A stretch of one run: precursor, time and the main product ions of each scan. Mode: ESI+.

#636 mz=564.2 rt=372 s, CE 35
mz 254.9 abund 100
mz 255.6 abund 3
mz 255.9 abund 8
mz 324.6 abund 6
mz 324.8 abund 5
mz 400.9 abund 4
mz 416.6 abund 39
mz 416.9 abund 37
mz 417.8 abund 5
mz 419.0 abund 10
mz 438.0 abund 4
mz 544.7 abund 3

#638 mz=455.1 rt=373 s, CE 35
mz 260.8 abund 9
mz 274.9 abund 5
mz 292.1 abund 6
mz 292.9 abund 17
mz 299.6 abund 5
mz 301.7 abund 7
mz 307.9 abund 5
mz 331.8 abund 5
mz 345.6 abund 6
mz 346.6 abund 7
mz 346.9 abund 17
mz 349.4 abund 4
mz 355.7 abund 11
mz 357.9 abund 5
mz 362.9 abund 7
mz 363.8 abund 17
mz 364.1 abund 5
mz 364.5 abund 11
mz 364.8 abund 18
mz 365.3 abund 7
mz 372.6 abund 5
mz 373.9 abund 8
mz 377.1 abund 6
mz 389.9 abund 8
mz 394.9 abund 10
mz 399.9 abund 7
mz 417.8 abund 41
mz 418.2 abund 7
mz 418.6 abund 20
mz 419.0 abund 43
mz 419.8 abund 12
mz 420.3 abund 5
mz 435.8 abund 83
mz 436.8 abund 100
mz 437.8 abund 18
mz 438.0 abund 25

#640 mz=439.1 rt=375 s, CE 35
mz 277.0 abund 100
mz 277.9 abund 9

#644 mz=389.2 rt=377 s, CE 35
mz 126.8 abund 6
mz 140.9 abund 6
mz 176.7 abund 5
mz 194.9 abund 100
mz 297.9 abund 4

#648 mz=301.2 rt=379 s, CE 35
mz 196.0 abund 19
mz 201.0 abund 3
mz 214.1 abund 8
mz 240.1 abund 100
mz 241.1 abund 14
mz 257.1 abund 47
mz 258.0 abund 47
mz 258.9 abund 4
mz 259.1 abund 4

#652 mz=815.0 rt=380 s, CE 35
mz 242.0 abund 10
mz 243.7 abund 4
mz 243.9 abund 7
mz 259.8 abund 3
mz 288.9 abund 3
mz 325.0 abund 3
mz 341.8 abund 4
mz 343.8 abund 21
mz 344.8 abund 4
mz 345.8 abund 20
mz 347.9 abund 5
mz 437.9 abund 91
mz 438.8 abund 13
mz 439.9 abund 100
mz 440.9 abund 10
mz 441.9 abund 25
mz 455.2 abund 8
mz 455.5 abund 6
mz 455.8 abund 4
mz 457.2 abund 9
mz 457.6 abund 9
mz 531.8 abund 16
mz 533.8 abund 14
mz 535.8 abund 7
mz 604.0 abund 5
mz 617.0 abund 5
mz 618.9 abund 16
mz 619.1 abund 6
mz 620.0 abund 3
mz 634.7 abund 4
mz 708.5 abund 3
mz 715.7 abund 5
mz 795.6 abund 5
mz 795.8 abund 4

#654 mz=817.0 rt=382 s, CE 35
mz 241.9 abund 10
mz 343.9 abund 12
mz 345.9 abund 21
mz 347.8 abund 8
mz 437.9 abund 40
mz 438.9 abund 11
mz 439.9 abund 100
mz 440.8 abund 19
mz 441.9 abund 40
mz 442.9 abund 4
mz 443.7 abund 3
mz 444.0 abund 3
mz 455.4 abund 4
mz 455.7 abund 3
mz 457.6 abund 8
mz 531.9 abund 7
mz 533.9 abund 13
mz 535.8 abund 9
mz 619.0 abund 6
mz 620.9 abund 3

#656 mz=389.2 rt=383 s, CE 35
mz 126.8 abund 6
mz 140.9 abund 3
mz 176.6 abund 4
mz 176.9 abund 4
mz 184.0 abund 8
mz 194.9 abund 100
mz 227.0 abund 20
mz 291.0 abund 4
mz 297.9 abund 3
mz 346.2 abund 4
mz 370.9 abund 6

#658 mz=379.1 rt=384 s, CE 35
mz 217.0 abund 3
mz 281.0 abund 4
mz 288.0 abund 12
mz 288.6 abund 4
mz 309.9 abund 100
mz 310.9 abund 13
mz 311.9 abund 27
mz 331.9 abund 5
mz 332.8 abund 7
mz 337.0 abund 9
mz 339.0 abund 6
mz 354.8 abund 3
mz 360.9 abund 4

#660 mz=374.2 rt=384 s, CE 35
mz 194.9 abund 79
mz 354.8 abund 4
mz 356.7 abund 100

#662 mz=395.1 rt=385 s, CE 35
mz 146.0 abund 39
mz 233.0 abund 15
mz 242.7 abund 14
mz 281.2 abund 17
mz 288.4 abund 19
mz 288.6 abund 15
mz 288.9 abund 32
mz 295.7 abund 16
mz 296.1 abund 16
mz 296.5 abund 41
mz 296.9 abund 60
mz 297.5 abund 32
mz 297.9 abund 13
mz 303.6 abund 54
mz 303.9 abund 36
mz 304.1 abund 42
mz 304.4 abund 15
mz 304.8 abund 25
mz 305.0 abund 25
mz 310.6 abund 14
mz 319.0 abund 18
mz 327.1 abund 15
mz 334.8 abund 20
mz 337.0 abund 16
mz 349.6 abund 14
mz 354.7 abund 15
mz 354.9 abund 19
mz 358.9 abund 14
mz 365.2 abund 17
mz 376.0 abund 30
mz 376.7 abund 39
mz 377.1 abund 100
mz 377.8 abund 21
mz 378.0 abund 21
mz 384.8 abund 31
mz 387.0 abund 18

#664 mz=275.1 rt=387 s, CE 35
mz 94.9 abund 10
mz 112.9 abund 100
mz 113.9 abund 5

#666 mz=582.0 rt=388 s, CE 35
mz 180.0 abund 10
mz 185.0 abund 5
mz 187.0 abund 12
mz 188.9 abund 6
mz 205.0 abund 34
mz 205.9 abund 4
mz 207.0 abund 12
mz 242.0 abund 10
mz 298.8 abund 16
mz 299.0 abund 16
mz 299.9 abund 4
mz 301.0 abund 12
mz 313.0 abund 5
mz 344.0 abund 4
mz 345.9 abund 6
mz 347.9 abund 3
mz 384.0 abund 9
mz 384.2 abund 9
mz 386.1 abund 6
mz 437.9 abund 60
mz 438.9 abund 15
mz 439.9 abund 100
mz 440.9 abund 13
mz 441.9 abund 23
mz 455.5 abund 3
mz 457.5 abund 6
mz 560.9 abund 5

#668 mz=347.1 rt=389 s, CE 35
mz 186.9 abund 21
mz 188.9 abund 3
mz 204.9 abund 100
mz 205.9 abund 8
mz 206.9 abund 15
mz 222.8 abund 6
mz 287.0 abund 6
mz 329.1 abund 3

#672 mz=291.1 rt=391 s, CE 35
mz 114.9 abund 100
mz 115.9 abund 4
mz 156.9 abund 5
mz 162.9 abund 41
mz 163.7 abund 5
mz 179.1 abund 3
mz 180.9 abund 8
mz 187.0 abund 4
mz 193.0 abund 5
mz 198.9 abund 62
mz 199.9 abund 6
mz 200.1 abund 5
mz 201.8 abund 4
mz 210.9 abund 4
mz 214.9 abund 6
mz 222.0 abund 5
mz 245.0 abund 10
mz 246.8 abund 3
mz 247.6 abund 3
mz 247.8 abund 3
mz 249.1 abund 5
mz 251.0 abund 4
mz 255.9 abund 6
mz 266.8 abund 3
mz 272.0 abund 3
mz 272.9 abund 29
mz 273.8 abund 4
mz 280.1 abund 3
mz 281.1 abund 4

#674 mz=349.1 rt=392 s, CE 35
mz 186.9 abund 6
mz 187.9 abund 4
mz 188.9 abund 20
mz 204.9 abund 18
mz 205.9 abund 18
mz 206.9 abund 100
mz 207.9 abund 7
mz 224.8 abund 7
mz 251.1 abund 4
mz 287.9 abund 3
mz 288.9 abund 7
mz 301.0 abund 3
mz 331.0 abund 4

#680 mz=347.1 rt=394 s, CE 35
mz 186.9 abund 22
mz 188.8 abund 3
mz 204.9 abund 100
mz 205.9 abund 7
mz 206.9 abund 17
mz 222.9 abund 7
mz 287.0 abund 6
mz 329.1 abund 4

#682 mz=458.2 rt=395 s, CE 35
mz 132.8 abund 52
mz 216.1 abund 74
mz 244.0 abund 37
mz 266.1 abund 28
mz 277.6 abund 28
mz 287.5 abund 51
mz 294.9 abund 44
mz 295.1 abund 31
mz 295.7 abund 79
mz 296.0 abund 43
mz 324.5 abund 47
mz 325.7 abund 53
mz 349.0 abund 39
mz 350.6 abund 25
mz 358.8 abund 35
mz 363.0 abund 31
mz 366.8 abund 100
mz 368.4 abund 68
mz 375.6 abund 26
mz 375.9 abund 40
mz 376.4 abund 83
mz 377.1 abund 42
mz 398.1 abund 42
mz 399.2 abund 34
mz 409.4 abund 40
mz 410.6 abund 54
mz 410.8 abund 95
mz 412.9 abund 34
mz 417.7 abund 27
mz 420.6 abund 58
mz 422.0 abund 25
mz 422.7 abund 81
mz 426.9 abund 33
mz 437.0 abund 45
mz 440.2 abund 80
mz 441.1 abund 46

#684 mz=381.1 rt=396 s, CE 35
mz 200.9 abund 25
mz 202.1 abund 4
mz 218.9 abund 31
mz 276.1 abund 4
mz 291.8 abund 6
mz 311.9 abund 100
mz 312.8 abund 21
mz 313.9 abund 12

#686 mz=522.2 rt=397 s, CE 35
mz 162.9 abund 3
mz 258.9 abund 3
mz 288.8 abund 16
mz 306.6 abund 3
mz 306.9 abund 5
mz 324.8 abund 100
mz 342.7 abund 78
mz 486.5 abund 21
mz 486.8 abund 22
mz 504.5 abund 11

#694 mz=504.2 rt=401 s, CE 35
mz 270.9 abund 7
mz 288.8 abund 20
mz 324.8 abund 100
mz 342.0 abund 3
mz 486.4 abund 11
mz 486.8 abund 11

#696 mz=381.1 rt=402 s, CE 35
mz 125.9 abund 5
mz 200.9 abund 33
mz 203.9 abund 4
mz 204.2 abund 3
mz 218.9 abund 20
mz 219.9 abund 4
mz 310.8 abund 5
mz 310.9 abund 7
mz 311.9 abund 100
mz 312.6 abund 7
mz 312.8 abund 23
mz 313.7 abund 9
mz 313.9 abund 12
mz 346.0 abund 4

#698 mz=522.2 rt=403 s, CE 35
mz 162.9 abund 4
mz 270.9 abund 3
mz 288.8 abund 16
mz 306.8 abund 5
mz 324.8 abund 86
mz 342.7 abund 100
mz 486.6 abund 28
mz 503.9 abund 5
mz 504.4 abund 13
mz 504.7 abund 14

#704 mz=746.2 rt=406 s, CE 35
mz 225.0 abund 5
mz 313.8 abund 5
mz 344.9 abund 4
mz 403.9 abund 100
mz 405.0 abund 39
mz 421.7 abund 9
mz 421.9 abund 9
mz 464.4 abund 4
mz 464.7 abund 4
mz 494.6 abund 6
mz 524.7 abund 5
mz 565.6 abund 13
mz 574.7 abund 5
mz 575.0 abund 5
mz 575.4 abund 7
mz 583.6 abund 71
mz 584.8 abund 7

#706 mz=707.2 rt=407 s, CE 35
mz 365.0 abund 100
mz 534.1 abund 7
mz 534.4 abund 6
mz 534.9 abund 4
mz 535.2 abund 5

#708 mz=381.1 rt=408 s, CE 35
mz 200.9 abund 18
mz 204.0 abund 8
mz 208.5 abund 4
mz 218.7 abund 14
mz 218.9 abund 19
mz 235.1 abund 3
mz 239.9 abund 6
mz 240.1 abund 3
mz 290.1 abund 3
mz 290.9 abund 5
mz 292.1 abund 5
mz 300.0 abund 9
mz 311.3 abund 6
mz 311.8 abund 100
mz 312.4 abund 5
mz 312.7 abund 16
mz 313.6 abund 7
mz 313.8 abund 15
mz 324.8 abund 3
mz 346.0 abund 4
mz 362.8 abund 3

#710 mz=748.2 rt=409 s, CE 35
mz 284.9 abund 12
mz 315.9 abund 7
mz 344.7 abund 9
mz 344.9 abund 8
mz 403.8 abund 33
mz 404.9 abund 80
mz 405.9 abund 100
mz 407.0 abund 37
mz 422.7 abund 4
mz 422.9 abund 5
mz 423.8 abund 12
mz 464.6 abund 16
mz 476.7 abund 5
mz 494.4 abund 23
mz 494.7 abund 39
mz 495.6 abund 11
mz 496.7 abund 6
mz 496.9 abund 5
mz 524.7 abund 34
mz 525.6 abund 6
mz 525.9 abund 5
mz 526.7 abund 5
mz 566.7 abund 25
mz 567.2 abund 6
mz 567.5 abund 13
mz 567.8 abund 12
mz 575.3 abund 24
mz 575.5 abund 24
mz 575.8 abund 38
mz 576.4 abund 38
mz 577.4 abund 10
mz 583.7 abund 15
mz 584.0 abund 13
mz 584.7 abund 62
mz 585.7 abund 57
mz 586.7 abund 7

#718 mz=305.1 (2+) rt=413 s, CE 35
mz 125.0 abund 9
mz 143.0 abund 100
mz 144.0 abund 6

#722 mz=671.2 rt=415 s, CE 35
mz 205.0 abund 7
mz 367.0 abund 100
mz 368.0 abund 12

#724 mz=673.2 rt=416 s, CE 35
mz 204.9 abund 5
mz 206.9 abund 6
mz 367.1 abund 100
mz 368.0 abund 25
mz 369.0 abund 82
mz 370.0 abund 8

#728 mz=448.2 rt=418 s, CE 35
mz 144.0 abund 100
mz 430.8 abund 4

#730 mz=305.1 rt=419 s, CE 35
mz 124.9 abund 8
mz 143.0 abund 100
mz 144.0 abund 6

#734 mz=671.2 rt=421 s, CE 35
mz 205.0 abund 7
mz 367.0 abund 100
mz 368.0 abund 12

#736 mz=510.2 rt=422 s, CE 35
mz 204.9 abund 13
mz 367.0 abund 100
mz 368.0 abund 13
mz 473.9 abund 4
mz 474.9 abund 6
mz 491.8 abund 9
mz 492.9 abund 6

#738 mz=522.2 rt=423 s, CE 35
mz 201.0 abund 15
mz 288.4 abund 6
mz 288.8 abund 12
mz 310.9 abund 8
mz 311.9 abund 7
mz 324.8 abund 74
mz 342.4 abund 35
mz 342.7 abund 56
mz 342.9 abund 48
mz 408.1 abund 6
mz 408.3 abund 6
mz 409.0 abund 13
mz 409.6 abund 7
mz 409.8 abund 7
mz 410.5 abund 8
mz 415.3 abund 14
mz 415.8 abund 16
mz 416.4 abund 14
mz 417.0 abund 10
mz 417.2 abund 12
mz 422.9 abund 10
mz 423.9 abund 7
mz 424.5 abund 7
mz 425.4 abund 11
mz 430.7 abund 6
mz 439.9 abund 8
mz 483.0 abund 7
mz 484.8 abund 17
mz 485.0 abund 14
mz 485.6 abund 11
mz 485.9 abund 15
mz 486.7 abund 36
mz 502.9 abund 100
mz 503.9 abund 43
mz 504.3 abund 24
mz 504.7 abund 60

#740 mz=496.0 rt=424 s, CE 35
mz 272.9 abund 5
mz 305.0 abund 5
mz 335.1 abund 3
mz 345.0 abund 3
mz 435.0 abund 12
mz 459.9 abund 28
mz 460.9 abund 50
mz 476.9 abund 3
mz 477.2 abund 5
mz 477.9 abund 100
mz 479.0 abund 52

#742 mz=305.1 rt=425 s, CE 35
mz 125.0 abund 8
mz 143.0 abund 100
mz 144.0 abund 7

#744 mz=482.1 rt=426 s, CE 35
mz 439.8 abund 11
mz 441.0 abund 4
mz 441.9 abund 7
mz 445.8 abund 34
mz 446.9 abund 82
mz 463.0 abund 5
mz 463.9 abund 100
mz 464.9 abund 19

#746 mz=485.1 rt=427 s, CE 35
mz 443.9 abund 3
mz 447.9 abund 40
mz 448.9 abund 100
mz 449.9 abund 18
mz 465.9 abund 66
mz 466.9 abund 22
mz 468.0 abund 3

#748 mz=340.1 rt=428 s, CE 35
mz 156.9 abund 8
mz 170.9 abund 7
mz 174.9 abund 64
mz 175.9 abund 4
mz 188.9 abund 23
mz 286.9 abund 14
mz 304.6 abund 18
mz 322.0 abund 100
mz 322.9 abund 12

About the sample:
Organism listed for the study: Lotus japonicus
Instrument: LTQ-FT (Thermo Fisher Scientific)
Sample: ecotype: MG-20; tissue: stem; organism: Lotus japonicus
Data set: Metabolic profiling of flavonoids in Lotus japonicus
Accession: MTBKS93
